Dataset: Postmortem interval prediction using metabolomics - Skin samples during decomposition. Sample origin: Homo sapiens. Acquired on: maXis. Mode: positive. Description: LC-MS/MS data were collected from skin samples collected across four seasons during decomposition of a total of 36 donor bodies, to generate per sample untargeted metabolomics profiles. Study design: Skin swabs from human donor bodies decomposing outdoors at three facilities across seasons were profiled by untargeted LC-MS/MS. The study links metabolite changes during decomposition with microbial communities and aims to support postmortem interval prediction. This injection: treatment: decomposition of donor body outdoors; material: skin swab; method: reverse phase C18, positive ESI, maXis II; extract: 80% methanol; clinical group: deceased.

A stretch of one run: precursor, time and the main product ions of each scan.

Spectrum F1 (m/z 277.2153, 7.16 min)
m/z 99.0851 / 8%; 119.0906 / 8%; 123.1113 / 10%; 135.1165 / 9%; 149.1416 / 8%; 150.1397 / 7%; 160.1177 / 3%; 163.1530 / 7%; 165.1345 / 8%; 179.1440 / 5%; 185.1333 / 5%; 195.1233 / 5%; 197.1367 / 4%; 207.1378 / 6%; 218.1777 / 8%; 241.1316 / 4%; 259.2066 / 6%; 261.2259 / 6%; 275.1708 / 5%; 277.2128 / 100%

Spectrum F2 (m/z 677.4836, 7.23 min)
m/z 209.1553 / 2%; 229.0983 / 2%; 282.2694 / 2%; 289.1869 / 2%; 291.1830 / 2%; 307.2690 / 3%; 319.2189 / 4%; 321.2477 / 3%; 325.1985 / 4%; 331.1773 / 2%; 337.0320 / 2%; 337.1067 / 21%; 338.1029 / 4%; 365.1347 / 41%; 366.1392 / 6%; 395.2308 / 2%; 400.2329 / 2%; 473.3398 / 2%; 624.3312 / 2%; 675.3914 / 2%; 675.4742 / 5%; 677.4778 / 100%

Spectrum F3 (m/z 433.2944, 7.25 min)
m/z 109.1005 / 46%; 149.1348 / 48%; 162.1358 / 60%; 167.0747 / 52%; 193.1608 / 48%; 193.1810 / 47%; 214.1750 / 48%; 220.1343 / 53%; 229.1903 / 49%; 233.1794 / 51%; 239.1423 / 100%; 250.1893 / 50%; 263.1845 / 45%; 270.1258 / 47%; 301.2124 / 58%; 318.2100 / 47%; 334.1938 / 67%; 334.2445 / 70%; 345.2466 / 60%; 413.3734 / 53%; 431.2785 / 49%; 431.3083 / 47%

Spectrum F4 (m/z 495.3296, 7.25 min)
m/z 93.0519 / 11%; 101.0622 / 15%; 103.0450 / 8%; 123.1004 / 7%; 123.1147 / 8%; 139.1090 / 6%; 149.0603 / 6%; 183.1710 / 6%; 211.0943 / 10%; 224.1180 / 6%; 228.1978 / 6%; 229.1240 / 10%; 295.2280 / 8%; 337.2711 / 10%; 339.2919 / 8%; 355.1797 / 7%; 363.2473 / 7%; 461.3355 / 7%; 463.2806 / 8%; 493.2158 / 10%; 493.3160 / 70%; 495.3268 / 100%

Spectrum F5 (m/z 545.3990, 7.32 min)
m/z 99.0790 / 8%; 135.1223 / 9%; 148.0429 / 8%; 151.0640 / 9%; 187.0956 / 24%; 191.1044 / 14%; 195.1881 / 8%; 213.1531 / 8%; 243.1044 / 9%; 261.1341 / 19%; 262.1410 / 8%; 262.2547 / 9%; 265.2492 / 12%; 283.2729 / 10%; 313.2757 / 9%; 319.2185 / 14%; 339.2837 / 27%; 525.3502 / 12%; 525.3815 / 13%; 526.3724 / 8%; 543.3741 / 15%; 545.4041 / 100%

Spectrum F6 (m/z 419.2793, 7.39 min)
m/z 111.0478 / 34%; 125.0987 / 26%; 171.1401 / 34%; 173.0994 / 37%; 175.1460 / 22%; 180.9352 / 23%; 190.1328 / 28%; 195.1898 / 22%; 203.1386 / 29%; 233.1696 / 27%; 239.1405 / 21%; 248.1943 / 22%; 274.1798 / 26%; 275.1672 / 56%; 275.1941 / 100%; 277.2115 / 52%; 316.2175 / 21%; 389.3038 / 25%; 399.2231 / 25%; 399.3341 / 27%; 401.3340 / 26%; 417.2961 / 70%

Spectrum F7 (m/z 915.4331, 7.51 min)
m/z 91.0594 / 6%; 99.0817 / 7%; 177.0380 / 8%; 207.1001 / 8%; 218.1200 / 7%; 223.0767 / 8%; 287.1515 / 8%; 299.2437 / 6%; 310.2435 / 7%; 315.0897 / 10%; 365.1800 / 7%; 427.2277 / 8%; 445.2935 / 7%; 493.3039 / 8%; 527.2399 / 9%; 533.3812 / 8%; 575.1462 / 6%; 575.2960 / 11%; 576.3073 / 6%; 601.1784 / 8%; 601.3083 / 100%; 602.2970 / 26%

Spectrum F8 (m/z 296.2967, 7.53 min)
m/z 97.1008 / 14%; 119.0753 / 21%; 122.0998 / 11%; 123.1138 / 12%; 137.1160 / 13%; 163.1041 / 13%; 166.1190 / 14%; 179.1542 / 12%; 183.1537 / 12%; 189.1062 / 20%; 209.1542 / 11%; 237.2272 / 13%; 239.2379 / 12%; 240.2233 / 12%; 255.2097 / 12%; 257.1436 / 11%; 277.2258 / 12%; 278.2122 / 38%; 279.1653 / 14%; 279.2285 / 14%; 280.2365 / 15%; 296.2982 / 100%

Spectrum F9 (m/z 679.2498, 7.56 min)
m/z 109.0911 / 5%; 115.0743 / 6%; 261.1021 / 6%; 279.2299 / 5%; 291.2082 / 5%; 293.2118 / 7%; 322.1571 / 5%; 323.1961 / 9%; 337.1057 / 57%; 338.1045 / 23%; 365.0534 / 6%; 365.1349 / 100%; 366.1444 / 39%; 391.2447 / 6%; 522.3963 / 5%; 660.4325 / 5%; 661.4612 / 8%; 662.4606 / 6%; 676.3494 / 5%; 676.5002 / 13%; 677.4180 / 7%; 677.4790 / 8%

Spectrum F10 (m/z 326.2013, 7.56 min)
m/z 111.0816 / 27%; 123.0784 / 29%; 125.0847 / 21%; 125.1286 / 23%; 135.0787 / 22%; 147.1115 / 25%; 159.0844 / 24%; 169.1207 / 29%; 172.1273 / 22%; 183.1427 / 46%; 202.0671 / 26%; 229.0775 / 26%; 249.2629 / 30%; 261.2226 / 22%; 267.2757 / 29%; 269.1408 / 37%; 275.0856 / 24%; 279.2250 / 100%; 280.2261 / 23%; 281.2654 / 22%; 310.0464 / 21%; 323.0787 / 18%

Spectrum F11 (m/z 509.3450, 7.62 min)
m/z 137.1098 / 2%; 163.1138 / 3%; 177.1252 / 2%; 197.0807 / 6%; 211.1252 / 2%; 213.1342 / 2%; 221.1130 / 4%; 227.1368 / 3%; 239.2362 / 8%; 249.1468 / 4%; 253.1019 / 2%; 257.2472 / 8%; 291.1114 / 2%; 393.2470 / 2%; 489.3652 / 2%; 491.3297 / 4%; 491.3544 / 4%; 491.4026 / 3%; 493.3541 / 3%; 507.3241 / 12%; 507.3771 / 12%; 509.3462 / 100%

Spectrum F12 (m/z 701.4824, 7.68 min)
m/z 127.1125 / 44%; 160.1042 / 46%; 173.1033 / 52%; 233.0788 / 77%; 265.1427 / 66%; 277.1684 / 58%; 279.2334 / 100%; 293.2220 / 51%; 310.2122 / 49%; 327.1741 / 54%; 345.1593 / 54%; 389.3197 / 49%; 434.2697 / 50%; 447.2621 / 57%; 449.3420 / 49%; 467.3509 / 47%; 581.3229 / 48%; 593.2233 / 48%; 698.4659 / 59%; 699.4455 / 67%; 699.4883 / 56%; 699.5157 / 45%

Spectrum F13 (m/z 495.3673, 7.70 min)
m/z 121.0533 / 16%; 149.0571 / 20%; 158.0767 / 14%; 175.0826 / 16%; 175.1019 / 13%; 183.1666 / 15%; 189.1074 / 16%; 198.1435 / 13%; 199.1191 / 15%; 207.0923 / 19%; 208.1038 / 16%; 211.1295 / 13%; 213.1172 / 24%; 225.0880 / 14%; 226.1097 / 15%; 259.2083 / 14%; 279.2240 / 20%; 296.2153 / 17%; 324.2892 / 14%; 477.3705 / 16%; 493.3431 / 24%; 495.3680 / 100%

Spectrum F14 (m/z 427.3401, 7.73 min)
m/z 95.0871 / 33%; 158.1044 / 25%; 169.0512 / 23%; 181.9870 / 28%; 187.1463 / 46%; 191.1841 / 25%; 210.1854 / 41%; 213.1271 / 23%; 221.2070 / 27%; 228.1965 / 35%; 229.1897 / 30%; 230.2138 / 24%; 235.2351 / 22%; 238.2159 / 23%; 244.1736 / 21%; 339.3359 / 23%; 369.3738 / 23%; 383.3605 / 22%; 409.3247 / 21%; 412.3663 / 29%; 425.3599 / 39%; 427.3354 / 100%

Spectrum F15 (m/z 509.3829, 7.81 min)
m/z 91.0468 / 3%; 93.0686 / 4%; 95.0888 / 8%; 97.1009 / 7%; 109.0690 / 3%; 121.1041 / 3%; 125.0961 / 13%; 171.0886 / 5%; 171.1022 / 7%; 189.1140 / 13%; 227.1278 / 8%; 228.1378 / 4%; 230.1449 / 5%; 247.2403 / 4%; 251.2087 / 3%; 265.2539 / 8%; 491.3429 / 3%; 506.3488 / 5%; 507.2982 / 3%; 507.3366 / 4%; 507.3878 / 8%; 509.3775 / 100%

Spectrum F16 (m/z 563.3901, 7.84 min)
m/z 133.1044 / 11%; 163.0777 / 18%; 165.0845 / 11%; 181.1324 / 15%; 207.1032 / 44%; 207.1335 / 76%; 251.1210 / 48%; 265.2482 / 18%; 267.1231 / 13%; 267.1528 / 13%; 267.1734 / 12%; 281.1343 / 30%; 283.2615 / 27%; 298.1443 / 28%; 299.1488 / 16%; 306.2108 / 13%; 325.2011 / 13%; 360.1851 / 13%; 395.2309 / 17%; 545.3585 / 18%; 561.4278 / 12%; 563.3880 / 100%

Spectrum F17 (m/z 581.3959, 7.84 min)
m/z 101.0598 / 11%; 121.0975 / 12%; 133.1019 / 9%; 143.1303 / 10%; 151.1131 / 12%; 161.0986 / 8%; 189.0732 / 8%; 197.1158 / 10%; 225.1016 / 11%; 226.1463 / 9%; 229.1481 / 10%; 245.1384 / 12%; 299.1516 / 100%; 300.1648 / 11%; 339.2395 / 9%; 339.2853 / 89%; 340.2942 / 18%; 493.3845 / 10%; 563.3254 / 15%; 563.3985 / 36%; 579.3207 / 12%; 579.3595 / 11%

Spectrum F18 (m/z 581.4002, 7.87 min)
m/z 99.0820 / 12%; 126.0966 / 11%; 171.0809 / 11%; 193.1248 / 17%; 235.1714 / 12%; 265.2546 / 19%; 271.1925 / 12%; 277.2350 / 11%; 282.2054 / 16%; 299.1528 / 100%; 300.1129 / 14%; 300.1524 / 24%; 301.1676 / 22%; 323.2570 / 13%; 339.2938 / 82%; 340.1964 / 11%; 340.2968 / 29%; 394.3616 / 15%; 563.4035 / 37%; 564.3962 / 13%; 565.3991 / 22%; 579.4081 / 11%

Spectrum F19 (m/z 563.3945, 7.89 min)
m/z 111.0855 / 10%; 123.0459 / 10%; 195.1419 / 12%; 207.1386 / 14%; 209.1083 / 11%; 209.1617 / 13%; 223.1486 / 11%; 225.1121 / 10%; 226.1248 / 11%; 240.1119 / 11%; 251.2185 / 10%; 253.1591 / 11%; 267.1554 / 14%; 298.1448 / 29%; 325.1841 / 12%; 339.2405 / 10%; 407.3550 / 11%; 560.3964 / 11%; 561.1453 / 13%; 561.3381 / 11%; 561.3845 / 30%; 563.4025 / 100%

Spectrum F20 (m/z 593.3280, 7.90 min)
m/z 83.0610 / 6%; 95.0483 / 6%; 113.0997 / 8%; 123.0754 / 11%; 137.0952 / 8%; 155.1054 / 10%; 189.1136 / 6%; 217.1303 / 7%; 274.1538 / 8%; 279.2381 / 7%; 293.2061 / 8%; 314.2089 / 7%; 537.2148 / 9%; 537.2578 / 22%; 538.2111 / 8%; 538.2672 / 7%; 590.4332 / 16%; 591.2682 / 8%; 591.3359 / 15%; 591.3868 / 20%; 591.4312 / 17%; 593.3290 / 100%

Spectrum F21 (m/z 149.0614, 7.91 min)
m/z 105.0298 / 18%; 106.0471 / 20%; 149.0583 / 100%

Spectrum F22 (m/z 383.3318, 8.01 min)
m/z 95.0036 / 14%; 117.0738 / 16%; 120.0886 / 19%; 124.0847 / 22%; 149.1288 / 18%; 154.1143 / 16%; 159.1156 / 16%; 168.1347 / 17%; 169.1123 / 14%; 173.1143 / 17%; 175.1084 / 14%; 181.0847 / 21%; 201.1621 / 20%; 211.1471 / 16%; 215.1632 / 20%; 217.0146 / 15%; 220.2332 / 17%; 257.2235 / 15%; 266.2258 / 15%; 351.3069 / 16%; 370.1288 / 21%; 383.3374 / 100%

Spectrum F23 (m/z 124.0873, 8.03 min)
m/z 123.0939 / 18%; 124.0887 / 100%

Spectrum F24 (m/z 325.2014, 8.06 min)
m/z 85.0955 / 4%; 87.1103 / 2%; 156.1451 / 3%; 159.1186 / 5%; 169.1329 / 4%; 179.1844 / 4%; 184.1632 / 6%; 191.0542 / 5%; 191.1779 / 5%; 198.1725 / 7%; 213.1606 / 5%; 241.2513 / 4%; 269.1064 / 3%; 269.2099 / 3%; 283.2705 / 4%; 295.2811 / 4%; 323.1929 / 5%; 325.1984 / 100%

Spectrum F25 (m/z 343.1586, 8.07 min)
m/z 93.0715 / 8%; 105.0149 / 8%; 105.0328 / 31%; 106.0354 / 6%; 107.0724 / 10%; 135.1172 / 10%; 157.1308 / 8%; 163.0771 / 100%; 164.0748 / 10%; 166.1684 / 6%; 184.1365 / 9%; 185.1572 / 6%; 247.2457 / 10%; 265.2588 / 20%; 283.2493 / 7%; 283.2756 / 8%; 285.2068 / 6%; 297.2108 / 7%; 305.3181 / 7%; 323.2984 / 11%; 341.1884 / 6%; 341.3020 / 17%

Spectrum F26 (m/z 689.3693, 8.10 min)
m/z 89.0577 / 8%; 117.0945 / 17%; 175.1333 / 19%; 198.0061 / 9%; 273.1899 / 9%; 275.1560 / 9%; 291.2296 / 9%; 306.1807 / 8%; 337.1102 / 10%; 339.2876 / 8%; 395.2557 / 11%; 405.2283 / 8%; 423.1794 / 11%; 479.2483 / 24%; 479.2794 / 19%; 480.2599 / 8%; 497.2808 / 26%; 507.3722 / 8%; 561.4051 / 9%; 633.2903 / 8%; 687.4697 / 13%; 689.3723 / 100%

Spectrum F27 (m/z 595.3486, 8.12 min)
m/z 95.0837 / 9%; 149.1288 / 6%; 167.1467 / 5%; 240.1582 / 5%; 263.2306 / 7%; 266.2216 / 5%; 275.2101 / 7%; 282.1126 / 6%; 285.2487 / 9%; 295.2263 / 5%; 314.2240 / 5%; 315.2914 / 5%; 433.3251 / 7%; 453.3354 / 6%; 517.3824 / 7%; 520.3549 / 5%; 560.4418 / 9%; 575.4150 / 7%; 577.4288 / 7%; 593.3435 / 12%; 593.4221 / 10%; 595.3474 / 100%

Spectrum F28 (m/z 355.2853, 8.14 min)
m/z 117.0760 / 28%; 119.0632 / 23%; 165.1240 / 35%; 168.1730 / 30%; 172.1376 / 24%; 193.1309 / 24%; 201.1330 / 18%; 222.0606 / 24%; 238.2171 / 24%; 243.0491 / 20%; 247.2410 / 25%; 253.1385 / 17%; 261.2236 / 31%; 279.2220 / 25%; 331.2548 / 32%; 331.3164 / 65%; 335.3386 / 41%; 353.2851 / 26%; 355.2830 / 100%

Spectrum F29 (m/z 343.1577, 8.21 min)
m/z 75.0382 / 6%; 105.0231 / 12%; 105.0371 / 6%; 135.0950 / 10%; 163.0769 / 100%; 164.0750 / 19%; 210.1853 / 8%; 242.2246 / 7%; 265.2571 / 12%; 293.2780 / 3%; 341.2603 / 9%

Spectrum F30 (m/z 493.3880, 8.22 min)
m/z 95.0811 / 15%; 109.1015 / 11%; 154.1468 / 15%; 156.1414 / 11%; 167.0662 / 15%; 173.1190 / 20%; 209.1155 / 12%; 215.1251 / 10%; 219.1936 / 11%; 257.1570 / 12%; 279.1995 / 12%; 313.1937 / 12%; 333.2190 / 12%; 339.2920 / 10%; 351.2950 / 13%; 393.2439 / 18%; 450.3440 / 13%; 474.3530 / 12%; 475.3896 / 14%; 490.0386 / 13%; 491.3784 / 47%; 493.3885 / 100%

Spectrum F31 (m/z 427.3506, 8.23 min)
m/z 106.0487 / 56%; 115.0759 / 99%; 125.0498 / 48%; 143.0558 / 75%; 143.0730 / 88%; 145.0742 / 39%; 175.1100 / 55%; 177.1083 / 47%; 192.1847 / 48%; 205.1645 / 46%; 227.1566 / 54%; 231.2136 / 55%; 235.1606 / 41%; 245.2146 / 41%; 267.2749 / 42%; 271.2560 / 45%; 329.2408 / 45%; 409.3448 / 39%; 410.3318 / 73%; 411.3393 / 50%; 425.3362 / 100%; 425.3953 / 40%

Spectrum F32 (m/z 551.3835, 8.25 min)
m/z 95.0859 / 9%; 182.1604 / 8%; 185.1342 / 9%; 193.1960 / 8%; 227.1538 / 8%; 253.1475 / 10%; 256.1872 / 14%; 267.1436 / 9%; 269.1118 / 20%; 274.1996 / 8%; 292.1505 / 9%; 293.2318 / 8%; 305.2498 / 8%; 339.2873 / 11%; 416.0858 / 9%; 531.4071 / 15%; 532.4039 / 12%; 549.2999 / 12%; 549.3217 / 12%; 549.3815 / 43%; 549.4462 / 17%; 551.3824 / 100%

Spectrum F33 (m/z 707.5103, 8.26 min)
m/z 117.0676 / 9%; 166.1252 / 10%; 175.1371 / 11%; 211.0350 / 10%; 219.2102 / 8%; 245.1487 / 8%; 270.2180 / 8%; 305.1048 / 8%; 361.1568 / 21%; 362.1504 / 12%; 365.1289 / 15%; 403.2288 / 9%; 420.1704 / 9%; 447.2008 / 17%; 492.3306 / 10%; 620.4240 / 9%; 649.2803 / 11%; 704.4915 / 11%; 705.3107 / 19%; 705.3819 / 100%; 705.4974 / 40%; 705.5536 / 9%

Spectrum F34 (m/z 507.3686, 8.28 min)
m/z 95.0825 / 53%; 109.1006 / 58%; 139.1524 / 59%; 162.0818 / 70%; 171.1009 / 48%; 195.0780 / 59%; 195.1428 / 50%; 197.1081 / 49%; 229.1402 / 100%; 235.1227 / 57%; 236.1317 / 49%; 243.1188 / 48%; 251.1307 / 49%; 252.1264 / 50%; 294.2449 / 59%; 295.2018 / 62%; 297.2849 / 55%; 335.2640 / 46%; 399.3131 / 64%; 504.4068 / 92%; 505.3950 / 63%; 505.4372 / 50%

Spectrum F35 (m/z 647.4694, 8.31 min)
m/z 99.0615 / 23%; 147.1186 / 28%; 175.1104 / 23%; 179.0987 / 23%; 227.1266 / 33%; 246.0984 / 26%; 290.1821 / 25%; 291.1576 / 24%; 291.1856 / 33%; 295.2307 / 42%; 327.2680 / 28%; 336.2516 / 28%; 337.0956 / 50%; 339.2995 / 29%; 351.2640 / 26%; 364.2052 / 35%; 373.2223 / 24%; 629.4823 / 38%; 631.4874 / 41%; 644.4985 / 25%; 645.4812 / 61%; 647.4626 / 100%

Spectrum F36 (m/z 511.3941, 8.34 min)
m/z 109.1075 / 26%; 135.1208 / 20%; 173.1182 / 12%; 177.1639 / 11%; 181.1297 / 12%; 213.1445 / 13%; 225.1089 / 10%; 229.1467 / 100%; 265.2516 / 10%; 270.2064 / 10%; 278.2180 / 13%; 337.2764 / 10%; 338.2870 / 12%; 339.2925 / 28%; 340.2902 / 14%; 400.2296 / 11%; 491.3452 / 10%; 493.3898 / 55%; 494.3882 / 19%; 495.3847 / 15%; 509.3631 / 25%; 511.3895 / 14%

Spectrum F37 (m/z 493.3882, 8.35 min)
m/z 91.0424 / 13%; 109.0941 / 28%; 123.0748 / 17%; 125.0937 / 25%; 163.1366 / 12%; 167.0602 / 16%; 207.0904 / 12%; 224.1992 / 48%; 233.1490 / 14%; 240.1163 / 11%; 242.2079 / 52%; 251.2316 / 13%; 260.2301 / 53%; 265.2469 / 13%; 269.2448 / 15%; 293.2059 / 18%; 395.2574 / 11%; 475.3557 / 17%; 477.3770 / 20%; 478.4290 / 17%; 490.3181 / 12%; 493.3859 / 100%

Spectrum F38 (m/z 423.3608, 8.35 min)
m/z 95.0906 / 19%; 161.1327 / 24%; 171.1160 / 16%; 177.1664 / 18%; 180.9886 / 20%; 181.9900 / 17%; 191.1538 / 15%; 191.1781 / 13%; 205.1960 / 19%; 206.1857 / 15%; 213.1626 / 14%; 219.1709 / 13%; 231.1257 / 13%; 259.2125 / 20%; 285.2494 / 14%; 294.1122 / 21%; 329.2705 / 16%; 367.1939 / 21%; 405.3256 / 22%; 405.4221 / 16%; 421.3583 / 14%; 423.3566 / 100%

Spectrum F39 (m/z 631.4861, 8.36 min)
m/z 109.0966 / 34%; 123.1115 / 26%; 179.1429 / 28%; 182.1435 / 26%; 277.2219 / 63%; 291.1659 / 26%; 311.2402 / 34%; 321.2571 / 38%; 331.1864 / 29%; 337.2431 / 64%; 337.2784 / 37%; 351.2562 / 60%; 352.2627 / 35%; 353.2672 / 29%; 491.3597 / 27%; 613.4218 / 49%; 613.4854 / 100%; 614.4728 / 58%; 615.4560 / 35%; 629.4131 / 41%; 629.4689 / 47%; 631.4875 / 42%

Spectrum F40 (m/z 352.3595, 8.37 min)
m/z 111.1172 / 11%; 113.0731 / 10%; 153.1056 / 10%; 157.1307 / 14%; 182.1108 / 12%; 184.1401 / 8%; 198.1099 / 12%; 210.1893 / 9%; 222.0459 / 24%; 223.1622 / 12%; 227.1969 / 7%; 235.1528 / 8%; 254.2223 / 6%; 265.1015 / 11%; 265.1820 / 6%; 268.2455 / 8%; 279.2354 / 7%; 312.2754 / 2%; 312.3199 / 38%; 313.3306 / 6%; 352.3624 / 100%

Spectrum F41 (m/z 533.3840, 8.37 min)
m/z 86.0972 / 76%; 93.0725 / 79%; 109.0977 / 65%; 119.0891 / 77%; 133.1085 / 54%; 159.1207 / 77%; 195.1081 / 88%; 224.1921 / 78%; 229.1353 / 56%; 232.1623 / 95%; 247.1302 / 62%; 251.1153 / 62%; 251.2086 / 100%; 254.1720 / 51%; 256.1877 / 52%; 263.1479 / 74%; 263.1679 / 73%; 278.1847 / 61%; 280.2097 / 57%; 405.2805 / 59%; 504.0581 / 65%; 531.4156 / 67%

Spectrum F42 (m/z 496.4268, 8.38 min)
m/z 94.0786 / 23%; 95.0795 / 24%; 109.1047 / 25%; 123.1122 / 21%; 127.0607 / 29%; 155.1083 / 44%; 172.1376 / 22%; 179.0790 / 33%; 181.0612 / 26%; 215.1207 / 25%; 224.1985 / 100%; 225.1977 / 33%; 242.2086 / 48%; 243.2133 / 46%; 260.2150 / 38%; 267.2497 / 21%; 337.2594 / 46%; 477.3578 / 22%; 478.3374 / 26%; 478.4419 / 53%; 493.4049 / 39%; 494.3961 / 33%

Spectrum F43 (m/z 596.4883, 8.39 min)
m/z 152.1006 / 14%; 170.1230 / 22%; 171.1229 / 14%; 209.1035 / 14%; 213.1949 / 14%; 240.1940 / 100%; 241.1835 / 27%; 250.2603 / 16%; 254.2030 / 17%; 265.1498 / 14%; 277.2199 / 33%; 313.2767 / 26%; 314.2375 / 38%; 339.2971 / 35%; 369.3416 / 15%; 453.2295 / 17%; 539.3394 / 14%; 575.3723 / 16%; 578.4650 / 76%; 579.4332 / 18%; 579.4871 / 38%; 580.4714 / 15%

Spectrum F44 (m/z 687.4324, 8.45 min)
m/z 177.0233 / 16%; 179.0456 / 23%; 223.0231 / 23%; 225.0387 / 22%; 249.0062 / 40%; 251.0172 / 17%; 267.0098 / 18%; 269.0356 / 18%; 279.0113 / 18%; 295.0076 / 18%; 297.0293 / 100%; 313.0141 / 21%; 315.0339 / 49%; 371.1005 / 23%; 427.1163 / 18%; 427.1598 / 27%; 483.2214 / 19%; 557.2996 / 18%; 613.3387 / 22%; 613.3663 / 24%; 614.3667 / 16%; 685.4745 / 23%

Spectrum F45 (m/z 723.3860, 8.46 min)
m/z 119.0866 / 4%; 254.2588 / 4%; 339.2927 / 4%; 408.3127 / 4%; 421.2003 / 5%; 425.0373 / 5%; 427.3269 / 4%; 465.2076 / 4%; 500.1507 / 4%; 521.2732 / 4%; 522.3704 / 4%; 555.1437 / 4%; 555.1860 / 4%; 611.2368 / 5%; 611.2767 / 5%; 612.2614 / 5%; 667.2977 / 11%; 667.3329 / 12%; 721.4243 / 13%; 721.4918 / 7%; 721.5261 / 4%; 723.3923 / 100%

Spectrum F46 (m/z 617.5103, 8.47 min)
m/z 95.0840 / 24%; 145.0619 / 36%; 159.1176 / 32%; 176.0976 / 24%; 239.0765 / 26%; 259.1982 / 25%; 279.2180 / 28%; 283.2204 / 30%; 289.2349 / 24%; 295.1854 / 25%; 335.2230 / 64%; 336.2178 / 35%; 339.2898 / 34%; 340.1866 / 24%; 445.3822 / 32%; 507.4218 / 26%; 525.4741 / 29%; 526.4704 / 24%; 585.4533 / 25%; 597.4701 / 25%; 615.4371 / 78%; 615.5011 / 100%

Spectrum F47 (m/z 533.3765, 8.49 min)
m/z 83.0434 / 16%; 85.0979 / 23%; 157.0961 / 19%; 171.1149 / 15%; 187.1424 / 15%; 205.1498 / 16%; 211.1636 / 14%; 214.1063 / 13%; 220.1728 / 19%; 234.1720 / 15%; 241.2125 / 20%; 251.2111 / 25%; 253.1354 / 16%; 256.1591 / 17%; 256.1870 / 21%; 262.2218 / 14%; 265.2046 / 18%; 281.2950 / 15%; 517.4906 / 13%; 531.2732 / 16%; 531.4053 / 32%; 533.3685 / 100%

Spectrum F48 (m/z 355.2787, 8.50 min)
m/z 223.8395 / 5%; 224.1817 / 15%; 321.3221 / 11%; 324.2799 / 13%; 353.3534 / 15%; 355.2834 / 100%

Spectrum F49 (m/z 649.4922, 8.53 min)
m/z 93.0720 / 14%; 163.1154 / 14%; 172.0719 / 15%; 207.1421 / 17%; 272.2589 / 15%; 313.2645 / 14%; 337.1013 / 100%; 338.1060 / 17%; 351.2219 / 20%; 353.2662 / 48%; 354.2785 / 20%; 370.2561 / 17%; 507.3634 / 25%; 521.3915 / 34%; 629.4620 / 22%; 631.4956 / 35%; 632.5020 / 23%; 633.5181 / 16%; 646.4500 / 23%; 647.4119 / 23%; 647.4547 / 45%; 647.4879 / 45%

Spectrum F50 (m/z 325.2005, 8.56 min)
m/z 81.0659 / 5%; 97.0637 / 2%; 147.1186 / 3%; 167.0715 / 5%; 167.1242 / 4%; 168.0687 / 2%; 194.1019 / 3%; 228.2113 / 4%; 238.0826 / 1%; 269.1401 / 3%; 323.1367 / 4%; 323.1759 / 3%; 325.1986 / 100%

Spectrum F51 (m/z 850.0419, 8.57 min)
m/z 136.8770 / 13%; 213.1143 / 14%; 226.1437 / 15%; 228.1970 / 15%; 283.2603 / 14%; 323.1518 / 19%; 349.2285 / 15%; 383.2386 / 18%; 406.2967 / 16%; 447.2678 / 15%; 521.3721 / 16%; 535.3942 / 14%; 537.3574 / 20%; 673.5121 / 20%; 675.9606 / 16%; 732.4261 / 13%; 807.9470 / 45%; 807.9954 / 100%; 809.0114 / 16%; 847.5515 / 14%; 847.6448 / 22%; 850.0468 / 29%

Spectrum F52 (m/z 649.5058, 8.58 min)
m/z 215.1326 / 26%; 233.1727 / 24%; 247.2075 / 20%; 275.1998 / 44%; 279.2361 / 42%; 337.1060 / 100%; 337.2728 / 19%; 338.1131 / 20%; 339.2930 / 52%; 349.2300 / 30%; 355.2513 / 19%; 364.2217 / 20%; 507.3562 / 48%; 613.4909 / 28%; 629.4636 / 37%; 631.4773 / 19%; 631.5200 / 20%; 632.4874 / 23%; 646.4811 / 35%; 647.3800 / 30%; 647.4759 / 99%; 649.5015 / 32%

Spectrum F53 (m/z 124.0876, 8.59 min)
m/z 123.0964 / 13%; 124.0551 / 23%; 124.0860 / 100%; 124.3724 / 9%

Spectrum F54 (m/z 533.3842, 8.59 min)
m/z 99.0779 / 39%; 109.0897 / 25%; 174.0997 / 37%; 189.1094 / 35%; 190.1168 / 32%; 207.0918 / 29%; 212.1975 / 27%; 233.2305 / 28%; 236.2066 / 34%; 250.1711 / 32%; 251.1423 / 25%; 251.2070 / 100%; 252.2136 / 28%; 278.1213 / 32%; 279.1556 / 26%; 279.2471 / 29%; 294.1537 / 31%; 302.1203 / 31%; 515.3041 / 26%; 517.4118 / 34%; 531.3318 / 29%; 531.3812 / 49%

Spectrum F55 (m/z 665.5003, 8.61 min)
m/z 173.1410 / 47%; 183.1076 / 39%; 229.1308 / 39%; 275.1909 / 51%; 291.1977 / 45%; 339.2788 / 94%; 340.2935 / 55%; 349.2315 / 68%; 355.2709 / 36%; 382.2326 / 42%; 383.2510 / 48%; 507.3692 / 35%; 613.4982 / 100%; 614.4715 / 42%; 629.4882 / 38%; 631.4913 / 88%; 632.4920 / 72%; 647.5035 / 38%; 648.4600 / 48%; 648.4923 / 38%; 663.4566 / 42%; 663.4934 / 70%

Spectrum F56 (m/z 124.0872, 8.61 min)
m/z 116.9770 / 12%; 124.0872 / 100%

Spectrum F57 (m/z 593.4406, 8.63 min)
m/z 95.0784 / 11%; 142.1262 / 13%; 166.1216 / 13%; 181.1384 / 12%; 194.1128 / 11%; 199.1667 / 11%; 211.0509 / 12%; 230.0246 / 11%; 293.1996 / 17%; 309.0324 / 12%; 310.1964 / 22%; 310.3043 / 15%; 311.2481 / 12%; 351.2199 / 16%; 385.3571 / 12%; 477.1974 / 19%; 477.3224 / 18%; 575.4299 / 27%; 590.4302 / 25%; 591.4670 / 23%; 591.5136 / 14%; 593.4343 / 100%

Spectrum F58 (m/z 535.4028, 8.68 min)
m/z 97.1024 / 10%; 107.0854 / 11%; 115.0724 / 11%; 123.0797 / 11%; 141.0904 / 12%; 191.0286 / 13%; 211.1784 / 11%; 236.2125 / 14%; 242.1961 / 18%; 252.2175 / 22%; 255.1683 / 21%; 257.2070 / 20%; 277.1978 / 14%; 282.2482 / 12%; 295.2401 / 15%; 323.2430 / 14%; 427.3571 / 15%; 525.9508 / 10%; 532.4113 / 11%; 533.3984 / 19%; 533.4702 / 27%; 535.4020 / 100%

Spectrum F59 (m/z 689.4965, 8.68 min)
m/z 109.1050 / 30%; 117.0883 / 20%; 198.0538 / 22%; 216.0812 / 28%; 227.1431 / 24%; 233.0852 / 25%; 233.1698 / 41%; 253.1681 / 20%; 266.2584 / 29%; 277.2252 / 23%; 292.2302 / 21%; 293.2339 / 20%; 319.2011 / 29%; 337.1202 / 22%; 338.2290 / 21%; 347.2426 / 28%; 449.3520 / 24%; 658.5063 / 27%; 687.4255 / 46%; 687.4847 / 69%; 687.5355 / 34%; 689.5042 / 100%

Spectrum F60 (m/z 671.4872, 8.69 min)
m/z 91.0611 / 15%; 95.0808 / 12%; 105.0673 / 11%; 185.1990 / 13%; 187.0965 / 10%; 191.1566 / 19%; 209.1947 / 11%; 233.0748 / 12%; 319.2236 / 30%; 331.1885 / 10%; 333.2170 / 16%; 337.2791 / 12%; 339.2951 / 19%; 375.2334 / 13%; 376.2546 / 15%; 481.4012 / 11%; 483.3935 / 13%; 621.4929 / 11%; 651.4257 / 11%; 668.5419 / 15%; 669.4735 / 33%; 671.4836 / 100%

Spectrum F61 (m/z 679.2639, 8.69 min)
m/z 99.0821 / 14%; 131.0871 / 12%; 163.1503 / 13%; 168.1434 / 14%; 201.1257 / 17%; 220.1932 / 15%; 226.1320 / 14%; 227.0850 / 19%; 227.1258 / 23%; 337.1109 / 43%; 365.1377 / 100%; 366.1322 / 18%; 399.1924 / 16%; 407.3173 / 12%; 473.3646 / 13%; 477.1990 / 14%; 505.3391 / 12%; 663.4657 / 14%; 676.5104 / 19%; 677.4407 / 35%; 677.4841 / 18%; 677.5247 / 27%

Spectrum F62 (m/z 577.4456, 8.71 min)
m/z 99.0800 / 22%; 159.1251 / 18%; 163.1131 / 21%; 182.1201 / 17%; 199.1470 / 26%; 214.1963 / 18%; 250.2649 / 17%; 259.1962 / 21%; 264.2294 / 18%; 276.1990 / 20%; 277.2204 / 34%; 281.2359 / 17%; 283.2245 / 29%; 293.2297 / 26%; 295.2463 / 28%; 337.1017 / 22%; 338.2578 / 18%; 353.2737 / 18%; 559.4467 / 21%; 575.4267 / 25%; 575.4945 / 18%; 577.4387 / 100%

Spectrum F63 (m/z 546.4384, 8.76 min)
m/z 119.0882 / 65%; 137.1040 / 56%; 147.1165 / 63%; 190.0768 / 62%; 205.1154 / 61%; 229.1387 / 49%; 264.1851 / 62%; 265.1903 / 66%; 265.2256 / 62%; 266.2165 / 49%; 270.2411 / 61%; 275.2204 / 65%; 283.2139 / 52%; 308.1926 / 74%; 331.2077 / 68%; 337.1085 / 100%; 376.3734 / 78%; 512.4280 / 74%; 529.3813 / 51%; 531.4219 / 55%; 543.3811 / 76%; 544.4721 / 57%
